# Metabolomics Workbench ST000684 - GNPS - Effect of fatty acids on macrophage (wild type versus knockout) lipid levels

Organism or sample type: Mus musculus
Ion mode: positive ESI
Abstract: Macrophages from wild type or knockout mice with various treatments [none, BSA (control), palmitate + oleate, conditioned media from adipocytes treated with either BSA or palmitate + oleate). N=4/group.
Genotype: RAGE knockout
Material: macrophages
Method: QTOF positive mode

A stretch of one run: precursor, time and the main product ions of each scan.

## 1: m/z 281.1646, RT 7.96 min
{"MZ": [121.0275, 122.0306, 123.0320, 149.0226, 150.0259, 151.0282, 205.0871, 206.0888, 207.0916, 281.1640],
 "h": [39, 36, 32, 501, 719, 999, 33, 68, 174, 244]}

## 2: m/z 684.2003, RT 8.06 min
{"MZ": [147.0649, 207.0325, 221.0833, 267.0001, 281.0496, 341.0182, 355.0706, 400.9831, 429.0899, 684.2023],
 "h": [14, 22, 45, 20, 30, 172, 114, 20, 259, 999]}

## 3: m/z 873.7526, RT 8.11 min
{"MZ": [184.0726, 815.6964, 873.7503],
 "h": [153, 999, 163]}

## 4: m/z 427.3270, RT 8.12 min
{"MZ": [118.9216, 162.9464, 185.1195, 222.0194, 264.2712, 418.3130, 418.3299, 418.8124, 418.8358, 427.3247],
 "h": [28, 180, 35, 75, 115, 106, 147, 104, 28, 999]}

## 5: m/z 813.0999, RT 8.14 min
{"MZ": [184.0735, 207.9969, 341.3039, 342.3117, 627.5344, 628.5374, 633.6542, 651.6386, 795.6652],
 "h": [999, 32, 50, 33, 113, 703, 36, 69, 92]}

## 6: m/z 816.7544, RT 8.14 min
{"MZ": [124.9999, 184.0725, 185.0751, 798.6919, 814.0929],
 "h": [73, 999, 421, 249, 117]}

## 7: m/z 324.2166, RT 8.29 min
{"MZ": [86.0981, 97.0663, 149.0247, 205.0838, 223.1017, 240.1342, 264.1635, 279.1592, 282.1661, 324.2133],
 "h": [90, 71, 541, 262, 90, 69, 52, 443, 95, 999]}

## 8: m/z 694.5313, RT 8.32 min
{"MZ": [579.5319, 694.5339],
 "h": [999, 249]}

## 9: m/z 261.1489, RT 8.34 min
{"MZ": [98.9759, 141.0036, 149.0234, 158.9913, 159.0038, 160.0361, 174.1184, 202.1333, 208.1797, 261.1471],
 "h": [999, 253, 139, 143, 143, 234, 112, 81, 82, 92]}

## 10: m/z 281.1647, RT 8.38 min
{"MZ": [121.0276, 122.0303, 123.0333, 149.0229, 150.0258, 151.0278, 205.0861, 206.0889, 207.0906, 281.1644],
 "h": [39, 36, 46, 501, 836, 999, 35, 88, 174, 255]}

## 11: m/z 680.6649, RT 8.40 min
{"MZ": [59.0632, 264.2665, 495.2627, 551.3300, 604.5999, 607.3925, 622.6132, 663.4492, 670.6212, 680.6653],
 "h": [175, 19, 38, 38, 57, 50, 14, 199, 7, 999]}

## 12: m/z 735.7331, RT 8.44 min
{"MZ": [88.1131, 184.0724, 264.2679, 612.6071, 630.6177, 648.6271, 735.7326],
 "h": [321, 23, 38, 16, 257, 118, 999]}

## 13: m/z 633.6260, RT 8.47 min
{"MZ": [264.2666, 265.2702, 266.2761, 267.2737, 282.2729, 283.2832, 284.2826, 601.5529, 615.6117, 633.6196],
 "h": [71, 111, 80, 26, 19, 20, 19, 13, 83, 999]}

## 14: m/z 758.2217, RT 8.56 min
{"MZ": [147.0646, 207.0318, 221.0832, 281.0506, 341.0178, 355.0687, 415.0369, 429.0879, 503.1076, 758.2198],
 "h": [17, 15, 32, 171, 79, 57, 53, 85, 132, 999]}

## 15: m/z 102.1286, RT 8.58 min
{"MZ": [57.0713, 58.0674, 60.0466, 60.0831, 74.0970, 102.1273],
 "h": [19, 54, 526, 349, 32, 999]}

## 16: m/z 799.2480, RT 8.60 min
{"MZ": [59.0615, 149.0229, 184.0755, 391.2839, 392.2867, 614.5568, 658.5674, 739.4446, 781.6714, 799.2485],
 "h": [78, 54, 65, 162, 161, 39, 45, 28, 34, 999]}

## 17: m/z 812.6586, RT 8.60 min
{"MZ": [184.0721, 207.9977, 264.2655, 341.3050, 421.3659, 614.6196, 627.5334, 632.6359, 794.6812, 812.6537],
 "h": [59, 53, 66, 64, 51, 47, 694, 154, 376, 999]}

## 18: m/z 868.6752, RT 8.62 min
{"MZ": [184.0724, 663.6071, 683.5950, 685.6127, 809.6083, 868.6763],
 "h": [15, 10, 234, 39, 62, 999]}

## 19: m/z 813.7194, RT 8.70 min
{"MZ": [184.0710, 207.9959, 530.4337, 540.4630, 558.4645, 627.5302, 628.5367, 633.6443, 795.6885, 796.6939],
 "h": [578, 99, 332, 79, 383, 95, 999, 94, 331, 794]}

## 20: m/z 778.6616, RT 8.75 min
{"MZ": [221.0472, 387.2876, 392.2933, 461.2961, 473.3284, 593.5567, 725.6103, 743.6196, 761.6334, 778.6580],
 "h": [164, 64, 44, 50, 247, 66, 98, 931, 110, 999]}

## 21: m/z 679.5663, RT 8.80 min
{"MZ": [511.2433, 623.3812, 661.6517, 662.4424, 662.6013, 662.6475, 662.6917, 663.4487, 677.3849, 679.5587],
 "h": [26, 13, 46, 9, 28, 13, 9, 16, 9, 999]}

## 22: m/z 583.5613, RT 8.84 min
{"MZ": [239.2361, 313.2762, 534.5276, 565.5574, 566.5484, 566.5873],
 "h": [32, 538, 48, 999, 70, 88]}

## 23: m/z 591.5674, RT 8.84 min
{"MZ": [99.1203, 149.1301, 275.2647, 533.3552, 533.3999, 549.5500, 559.5342, 573.5869, 574.3896, 591.5751],
 "h": [8, 16, 13, 74, 6, 12, 12, 31, 24, 999]}

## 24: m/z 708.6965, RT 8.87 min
{"MZ": [59.0631, 264.2682, 614.6243, 632.6322, 650.6465, 706.4328, 708.6961],
 "h": [281, 27, 10, 125, 28, 18, 999]}

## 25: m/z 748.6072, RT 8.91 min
{"MZ": [184.0709, 369.3517, 385.2720, 432.3499, 492.3781, 563.5051, 670.5696, 688.4163, 713.6461, 748.6105],
 "h": [15, 9, 22, 172, 17, 15, 20, 12, 20, 999]}

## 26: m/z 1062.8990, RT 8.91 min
{"MZ": [413.2635, 672.6253, 1062.9006],
 "h": [124, 999, 563]}

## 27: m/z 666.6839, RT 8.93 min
{"MZ": [59.0623, 551.4996, 631.6475, 666.6813],
 "h": [66, 999, 31, 823]}

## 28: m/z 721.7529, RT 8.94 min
{"MZ": [88.1125, 184.0711, 397.2733, 422.3695, 580.5322, 606.5575, 634.6489, 686.6196, 704.6262, 721.7501],
 "h": [289, 35, 88, 42, 51, 129, 127, 144, 48, 999]}

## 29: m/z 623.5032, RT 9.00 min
{"MZ": [59.0623, 203.1784, 264.2696, 265.2692, 282.2777, 283.2824, 337.2728, 605.6069, 606.6219, 623.4998],
 "h": [7, 7, 13, 11, 16, 13, 67, 65, 53, 999]}

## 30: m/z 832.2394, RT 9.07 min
{"MZ": [184.0723, 221.0823, 281.0492, 355.0692, 429.0926, 503.1147, 649.5172, 691.6619, 773.5041, 832.2377],
 "h": [38, 38, 84, 225, 32, 51, 48, 242, 61, 999]}

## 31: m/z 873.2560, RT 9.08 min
{"MZ": [184.0709, 589.4901, 686.6230, 688.6305, 786.6110, 813.5264, 855.6957, 855.7550, 856.6950, 873.2609],
 "h": [212, 125, 109, 530, 86, 142, 109, 99, 116, 999]}

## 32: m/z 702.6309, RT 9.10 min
{"MZ": [268.2936, 313.2727, 417.3372, 561.5103, 604.5380, 685.5090, 685.5992, 685.6399, 686.6574, 702.6229],
 "h": [70, 30, 643, 32, 35, 35, 109, 64, 38, 999]}

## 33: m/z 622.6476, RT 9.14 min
{"MZ": [264.2652, 268.2985, 286.3101, 311.2949, 338.3395, 354.3719, 587.6076, 604.6361, 605.6170, 622.6440],
 "h": [12, 124, 23, 11, 11, 52, 8, 227, 95, 999]}

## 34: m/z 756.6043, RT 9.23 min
{"MZ": [337.2404, 397.2895, 696.5854, 756.6066],
 "h": [194, 13, 325, 999]}

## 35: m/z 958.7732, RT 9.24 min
{"MZ": [301.1413, 680.6213, 958.7790],
 "h": [262, 999, 449]}

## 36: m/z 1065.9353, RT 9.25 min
{"MZ": [149.0224, 279.1573, 360.3509, 391.2841, 408.3073, 640.6274, 658.6425, 675.6683],
 "h": [125, 62, 51, 999, 34, 929, 44, 306]}

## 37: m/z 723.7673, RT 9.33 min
{"MZ": [88.1124, 551.3235, 608.5700, 625.5126, 636.6677, 663.4551, 688.6301, 705.7004, 706.7058, 723.7675],
 "h": [270, 38, 35, 48, 105, 161, 277, 37, 45, 999]}

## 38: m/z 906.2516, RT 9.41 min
{"MZ": [221.0842, 281.0533, 341.0171, 355.0698, 429.0873, 605.4717, 633.5106, 871.7515, 889.7551, 906.2586],
 "h": [22, 37, 28, 94, 144, 14, 24, 16, 19, 999]}

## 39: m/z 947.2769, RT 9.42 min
{"MZ": [59.0620, 817.6005, 817.6245, 880.5023, 887.4484, 887.6157, 912.5410, 912.8100, 930.7514, 947.2890],
 "h": [40, 33, 19, 24, 20, 29, 27, 42, 23, 999]}

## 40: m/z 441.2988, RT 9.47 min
{"MZ": [163.1176, 189.1657, 197.0788, 231.1064, 383.3090, 391.2665, 395.2956, 409.2677, 423.2858, 441.2991],
 "h": [36, 31, 399, 60, 39, 51, 35, 110, 126, 999]}

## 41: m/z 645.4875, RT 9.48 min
{"MZ": [175.1476, 197.0796, 203.1741, 319.1972, 449.4124, 595.5991, 613.4357, 627.4459, 627.6118, 645.4871],
 "h": [12, 164, 15, 12, 23, 16, 14, 16, 17, 999]}

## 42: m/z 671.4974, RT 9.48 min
{"MZ": [197.0783, 237.1120, 301.1393, 393.2853, 393.3032, 533.3627, 551.4814, 551.5052, 573.4885, 639.4912],
 "h": [750, 129, 126, 158, 183, 157, 206, 632, 999, 194]}

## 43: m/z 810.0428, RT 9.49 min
{"MZ": [184.0703, 207.9984, 625.5148, 723.4848, 775.6218, 777.6299, 792.6613, 792.6920, 793.5406, 793.6097],
 "h": [999, 164, 552, 176, 353, 304, 258, 320, 148, 148]}

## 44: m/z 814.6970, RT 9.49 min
{"MZ": [149.1314, 163.1470, 197.0808, 198.0836, 199.0854, 237.1108, 629.5457, 715.5629, 779.6277, 797.6382],
 "h": [51, 42, 795, 343, 90, 71, 121, 46, 127, 999]}

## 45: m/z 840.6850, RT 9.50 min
{"MZ": [551.5045, 655.5662, 763.5156, 775.5132, 775.5427, 805.5703, 805.7184, 823.7082, 823.7429, 840.6871],
 "h": [25, 545, 22, 21, 26, 24, 20, 53, 62, 999]}

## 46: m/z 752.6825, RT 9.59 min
{"MZ": [361.2736, 392.2915, 481.4227, 493.4267, 507.4383, 509.4559, 521.4544, 535.4713, 611.5443, 752.6760],
 "h": [102, 78, 174, 97, 139, 114, 98, 69, 60, 999]}

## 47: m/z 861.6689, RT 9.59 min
{"MZ": [197.0800, 208.0002, 309.1831, 605.5344, 675.5144, 797.6131, 801.6821, 843.7585, 844.8423, 861.6734],
 "h": [23, 23, 17, 16, 17, 24, 17, 22, 25, 999]}

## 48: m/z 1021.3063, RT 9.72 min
{"MZ": [59.0633, 743.6835, 838.7796, 961.4135, 991.9196, 1003.8900, 1004.7564, 1004.8005, 1021.3029],
 "h": [27, 6, 6, 10, 7, 12, 6, 8, 999]}

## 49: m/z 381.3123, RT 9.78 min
{"MZ": [60.0829, 102.1278, 103.1307, 363.3028],
 "h": [35, 999, 412, 80]}

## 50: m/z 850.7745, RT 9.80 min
{"MZ": [295.0687, 533.3329, 547.3449, 551.4977, 577.5196, 785.6373, 799.6339, 815.6557, 833.6757, 850.7758],
 "h": [20, 13, 49, 35, 93, 15, 143, 210, 42, 999]}

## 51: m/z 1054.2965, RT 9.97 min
{"MZ": [184.0714, 221.0835, 281.0484, 341.0190, 355.0715, 415.0450, 429.0885, 503.1038, 577.1319, 1054.2949],
 "h": [61, 24, 52, 21, 104, 16, 60, 47, 12, 999]}

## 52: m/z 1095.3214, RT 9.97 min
{"MZ": [59.0624, 705.5677, 1000.8177, 1030.8325, 1030.8660, 1035.7394, 1060.8705, 1060.9202, 1091.7971, 1095.3268],
 "h": [22, 9, 23, 36, 12, 13, 9, 11, 15, 999]}

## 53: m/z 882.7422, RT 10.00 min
{"MZ": [197.0797, 198.0840, 535.4728, 561.4880, 563.5066, 611.5023, 623.5082, 847.6938, 865.7018, 882.7374],
 "h": [106, 39, 37, 27, 13, 28, 16, 18, 181, 999]}

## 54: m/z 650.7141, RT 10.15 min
{"MZ": [264.2677, 552.5183, 563.4098, 615.6562, 632.5951, 632.6194, 632.6464, 633.6579, 633.7059, 650.7131],
 "h": [66, 112, 38, 34, 34, 73, 99, 286, 57, 999]}

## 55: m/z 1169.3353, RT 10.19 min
{"MZ": [59.0622, 890.2516, 891.2476, 1086.5336, 1160.2842, 1160.7966, 1169.3291],
 "h": [12, 7, 101, 10, 6, 11, 999]}

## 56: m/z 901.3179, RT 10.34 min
{"MZ": [578.5187, 579.5237, 596.8539, 597.8620, 612.8855, 613.8880, 627.5207, 628.5287, 884.7701, 901.3146],
 "h": [88, 139, 337, 203, 163, 118, 135, 97, 154, 999]}

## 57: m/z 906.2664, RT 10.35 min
{"MZ": [559.5095, 622.4958, 633.5639, 752.7244, 842.7856, 855.7864, 871.7815, 888.8875, 889.7616, 889.8000],
 "h": [322, 301, 231, 805, 361, 999, 230, 252, 433, 296]}

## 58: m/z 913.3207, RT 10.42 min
{"MZ": [607.8530, 608.8604, 609.8666, 610.8726, 611.8792, 612.8860, 613.8922, 913.3197],
 "h": [60, 473, 523, 478, 367, 242, 111, 999]}

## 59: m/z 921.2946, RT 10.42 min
{"MZ": [611.8777, 612.8847, 613.8917, 614.8950, 615.8979, 616.9010, 632.8516, 633.8613, 918.3494, 921.3002],
 "h": [10, 10, 37, 119, 186, 171, 11, 12, 10, 999]}

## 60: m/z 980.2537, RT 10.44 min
{"MZ": [88.1131, 723.5461, 920.2875, 920.3141, 921.3017, 922.2968, 923.2903, 945.7872, 963.8026, 980.2566],
 "h": [14, 15, 38, 14, 48, 353, 13, 14, 12, 999]}
